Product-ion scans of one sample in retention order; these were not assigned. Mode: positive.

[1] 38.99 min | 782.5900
780.5701 ... 5
725.5843 ... 3
725.5038 ... 5
724.4919 ... 6
723.4973 ... 10
639.5590 ... 3
599.5005 ... 5
597.4829 ... 3
578.5275 ... 3
577.5213 ... 5
526.3331 ... 3
420.3160 ... 6
362.2778 ... 4
361.2717 ... 4
351.1099 ... 3
226.9576 ... 4
184.0727 ... 100
146.9815 ... 19

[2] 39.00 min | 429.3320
427.2983 ... 15
329.2075 ... 22
284.2681 ... 20
275.2006 ... 18
269.2014 ... 21
228.1053 ... 18
226.9503 ... 38
219.1362 ... 24
169.0615 ... 17
158.9645 ... 100
121.0632 ... 19
90.9740 ... 32

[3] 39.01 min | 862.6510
845.6464 ... 3
845.5945 ... 3
844.6133 ... 6
682.5594 ... 2
522.5153 ... 8
521.5115 ... 40
520.5880 ... 3
520.5081 ... 100
504.5108 ... 4
503.5021 ... 9
502.4986 ... 18
490.4936 ... 3
282.2768 ... 8
265.2722 ... 8
264.2682 ... 62
256.2642 ... 3
252.2628 ... 3
247.2437 ... 2

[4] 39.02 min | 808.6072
806.4360 ... 8
751.5351 ... 8
750.5176 ... 13
749.5161 ... 25
748.4873 ... 8
740.5747 ... 11
697.5073 ... 8
626.5175 ... 15
625.5182 ... 11
536.3069 ... 10
363.2926 ... 8
361.2765 ... 12
286.2121 ... 7
264.2679 ... 18
226.9511 ... 8
184.0718 ... 100
146.9818 ... 37
109.1085 ... 8

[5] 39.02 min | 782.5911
780.5515 ... 3
779.5306 ... 3
725.4954 ... 5
724.4973 ... 12
723.4941 ... 10
697.5270 ... 3
601.5077 ... 3
600.5086 ... 7
599.5041 ... 11
578.5255 ... 3
577.5088 ... 4
393.2966 ... 6
385.2799 ... 3
361.2751 ... 3
341.1933 ... 3
186.1202 ... 3
184.0740 ... 100
146.9808 ... 27

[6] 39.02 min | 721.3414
681.4756 ... 2
679.4622 ... 3
664.4728 ... 5
542.4742 ... 2
540.4735 ... 3
226.9553 ... 2
203.1831 ... 2
185.0758 ... 10
184.0732 ... 100
164.0079 ... 7

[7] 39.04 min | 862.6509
845.6156 ... 4
844.6193 ... 4
538.5247 ... 2
522.5146 ... 10
521.5135 ... 41
520.5091 ... 100
504.5090 ... 3
503.5012 ... 10
502.4992 ... 18
491.4985 ... 2
490.4942 ... 2
282.2804 ... 5
266.2767 ... 2
265.2720 ... 7
264.2685 ... 67
256.2620 ... 2
252.2693 ... 2

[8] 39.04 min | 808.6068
750.5181 ... 13
749.4996 ... 20
742.5308 ... 7
725.5390 ... 6
628.5638 ... 8
626.5047 ... 8
625.5233 ... 20
605.5558 ... 7
603.5312 ... 7
536.3013 ... 8
448.2443 ... 6
446.3419 ... 6
361.2732 ... 23
264.2818 ... 10
219.1827 ... 6
185.0793 ... 6
184.0734 ... 100
146.9818 ... 33

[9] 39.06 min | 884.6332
816.5955 ... 68
769.5804 ... 84
758.5309 ... 60
757.5111 ... 80
742.5435 ... 100
559.5512 ... 96
557.5201 ... 72
538.5145 ... 68
474.4048 ... 76
469.3277 ... 80
435.1828 ... 92
420.8939 ... 80
282.2838 ... 80
266.1731 ... 84
243.1890 ... 80
243.1394 ... 84
226.9522 ... 68
96.1289 ... 92

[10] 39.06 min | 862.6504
846.6172 ... 3
845.6198 ... 3
844.6099 ... 7
725.5453 ... 2
538.5147 ... 5
522.5143 ... 10
521.5113 ... 31
520.5089 ... 100
504.5106 ... 3
503.4994 ... 11
502.5008 ... 16
490.5016 ... 4
282.2799 ... 6
265.2721 ... 12
264.2682 ... 49
252.2685 ... 3

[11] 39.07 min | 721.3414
679.4707 ... 3
666.4821 ... 5
664.4699 ... 3
542.4863 ... 2
540.4800 ... 3
538.5311 ... 2
337.2681 ... 3
185.0766 ... 6
184.0736 ... 100
164.0088 ... 11

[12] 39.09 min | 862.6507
845.6175 ... 3
844.6146 ... 7
683.5662 ... 2
682.5591 ... 3
522.5132 ... 6
521.5122 ... 41
520.5083 ... 100
504.5062 ... 7
503.4999 ... 10
502.4997 ... 17
491.4943 ... 2
282.2795 ... 6
266.2818 ... 2
265.2703 ... 16
264.2685 ... 45
252.2717 ... 2

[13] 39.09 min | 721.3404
679.4927 ... 3
666.4825 ... 3
664.4647 ... 5
583.5031 ... 2
540.4863 ... 3
364.2579 ... 3
363.2863 ... 2
361.2754 ... 3
186.0740 ... 3
185.0766 ... 9
184.0736 ... 100
164.0097 ... 5
125.0048 ... 2

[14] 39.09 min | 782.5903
725.4836 ... 3
723.4953 ... 12
640.5640 ... 4
600.5096 ... 4
599.5012 ... 11
578.5241 ... 3
510.3033 ... 3
420.3228 ... 3
361.2694 ... 6
359.2967 ... 3
335.3290 ... 4
226.9473 ... 5
203.1853 ... 3
185.0743 ... 7
184.0736 ... 100
146.9810 ... 20
117.0737 ... 2
86.0957 ... 3

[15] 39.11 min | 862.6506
845.6061 ... 5
844.6132 ... 7
682.5605 ... 2
538.5208 ... 3
522.5172 ... 10
521.5123 ... 41
520.5080 ... 100
504.5038 ... 4
503.5021 ... 7
502.4973 ... 14
490.4994 ... 4
282.2811 ... 6
265.2734 ... 8
264.2692 ... 39
256.2624 ... 3
252.2731 ... 3

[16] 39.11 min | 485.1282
483.3547 ... 100
482.3669 ... 46
482.2487 ... 66
445.2704 ... 49
425.3801 ... 80
415.1341 ... 77
381.3312 ... 69
303.0480 ... 57
301.0622 ... 49
289.1594 ... 57
264.0560 ... 66
195.0007 ... 60
176.8857 ... 54
123.1171 ... 63

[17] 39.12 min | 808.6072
806.5447 ... 10
790.6393 ... 7
751.5077 ... 10
750.5030 ... 13
749.4990 ... 21
742.5388 ... 12
740.5618 ... 7
626.5257 ... 8
625.5166 ... 18
603.5460 ... 7
469.2743 ... 7
447.3288 ... 8
446.3464 ... 8
361.2701 ... 20
282.2784 ... 8
264.2679 ... 8
184.0734 ... 100
146.9829 ... 25

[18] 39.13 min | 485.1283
483.3011 ... 61
445.2650 ... 42
401.2690 ... 61
301.0546 ... 58
284.0538 ... 58
284.0237 ... 61
273.1302 ... 100
242.1672 ... 58
226.9599 ... 61
225.0605 ... 64
208.0323 ... 64
176.9969 ... 67
176.8515 ... 61
147.0679 ... 67
132.0033 ... 58

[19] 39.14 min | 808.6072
806.5679 ... 8
750.5162 ... 8
749.5093 ... 30
742.5372 ... 9
626.5194 ... 24
625.5155 ... 25
623.4878 ... 8
603.5283 ... 10
448.3498 ... 8
446.3423 ... 12
402.1696 ... 6
362.2707 ... 9
361.2735 ... 16
264.2718 ... 10
203.1814 ... 6
185.0752 ... 14
184.0725 ... 100
146.9811 ... 38

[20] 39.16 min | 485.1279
483.3349 ... 84
483.2190 ... 100
479.0848 ... 59
446.2726 ... 59
445.2689 ... 50
436.0462 ... 59
385.2004 ... 59
301.0537 ... 59
300.0625 ... 41
270.0014 ... 63
225.0829 ... 59
208.0324 ... 59
171.0047 ... 63
145.9971 ... 63
125.0951 ... 66
123.0489 ... 69
121.0086 ... 75

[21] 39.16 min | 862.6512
845.6174 ... 4
844.6130 ... 5
682.5526 ... 2
538.5150 ... 3
522.5145 ... 7
521.5125 ... 37
520.5090 ... 100
504.5031 ... 4
503.5007 ... 6
502.4973 ... 11
490.4952 ... 2
282.2773 ... 6
265.2715 ... 11
264.2688 ... 39
253.2711 ... 2
252.2675 ... 5

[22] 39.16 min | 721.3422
679.4581 ... 4
666.4941 ... 5
664.4730 ... 5
638.4369 ... 3
542.4897 ... 4
541.4792 ... 2
540.4723 ... 3
363.2873 ... 3
361.2767 ... 3
345.1329 ... 3
339.2867 ... 2
279.2659 ... 3
269.2245 ... 2
185.1344 ... 2
185.0780 ... 15
184.0739 ... 100
177.0890 ... 5
164.0095 ... 5

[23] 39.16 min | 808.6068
806.5560 ... 9
804.3983 ... 7
750.5189 ... 13
749.5118 ... 8
743.5441 ... 9
742.5329 ... 14
683.4604 ... 10
626.5280 ... 12
625.5112 ... 27
603.5253 ... 7
447.3314 ... 9
430.9041 ... 8
362.2744 ... 10
361.2719 ... 10
264.2660 ... 19
185.0758 ... 7
184.0732 ... 100
146.9823 ... 54

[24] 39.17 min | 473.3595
471.3235 ... 100
313.0662 ... 51
291.1543 ... 54
202.1276 ... 49
147.0799 ... 54
111.0422 ... 49

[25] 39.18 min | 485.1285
483.2247 ... 49
482.5678 ... 58
445.2670 ... 58
399.2523 ... 70
367.2126 ... 58
359.0747 ... 58
227.0347 ... 58
223.0650 ... 100
211.0021 ... 58
207.0298 ... 67
176.9889 ... 91
172.0774 ... 58
161.0938 ... 79

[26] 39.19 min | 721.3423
679.4838 ... 2
666.4839 ... 5
665.4873 ... 3
664.4724 ... 5
577.5173 ... 2
557.5358 ... 2
541.4788 ... 2
540.4719 ... 3
399.1789 ... 3
361.2787 ... 3
226.9503 ... 3
203.1804 ... 3
185.0768 ... 7
184.0741 ... 100
177.0894 ... 5
164.0104 ... 5

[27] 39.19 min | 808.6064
790.6470 ... 7
751.5395 ... 7
750.5223 ... 9
749.5110 ... 26
746.5339 ... 6
742.5319 ... 6
626.5286 ... 14
625.5184 ... 25
402.7996 ... 6
387.2882 ... 7
361.2749 ... 18
347.2501 ... 6
264.2699 ... 12
262.2586 ... 8
226.9546 ... 9
184.0740 ... 100
164.9879 ... 7
146.9830 ... 27

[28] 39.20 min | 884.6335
853.1861 ... 76
819.5899 ... 62
817.6088 ... 66
809.6111 ... 83
759.4827 ... 69
745.4724 ... 69
742.5115 ... 69
558.5117 ... 59
542.9393 ... 72
441.2761 ... 72
438.2803 ... 90
437.3009 ... 69
430.9192 ... 100
401.9304 ... 69
388.1559 ... 90
365.1469 ... 69
362.9396 ... 62
226.9479 ... 72

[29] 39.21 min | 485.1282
483.3386 ... 68
482.2325 ... 74
445.2625 ... 100
441.2845 ... 53
411.9526 ... 55
344.1931 ... 53
300.0826 ... 53
286.9966 ... 50
286.0476 ... 50
282.0469 ... 53
275.1151 ... 61
236.0648 ... 53
233.1202 ... 71
227.0408 ... 50
225.0441 ... 68
223.0554 ... 50
176.9906 ... 50
168.0254 ... 53

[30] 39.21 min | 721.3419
680.4631 ... 3
679.4805 ... 3
666.4927 ... 3
665.4727 ... 4
664.4744 ... 6
581.5025 ... 3
542.4921 ... 2
541.4685 ... 2
393.3001 ... 2
364.2569 ... 3
362.2426 ... 2
186.0782 ... 2
185.0748 ... 3
184.0735 ... 100
183.8948 ... 2
177.0954 ... 4
164.0101 ... 5
146.9818 ... 3

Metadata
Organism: Homo sapiens
Instrument: maXis
This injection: material: sputum; method: maXis instrument, HPLC; clinical group: cystic fibrosis
Dataset: CF sputum HPLC CF v non-CF maxis
MassIVE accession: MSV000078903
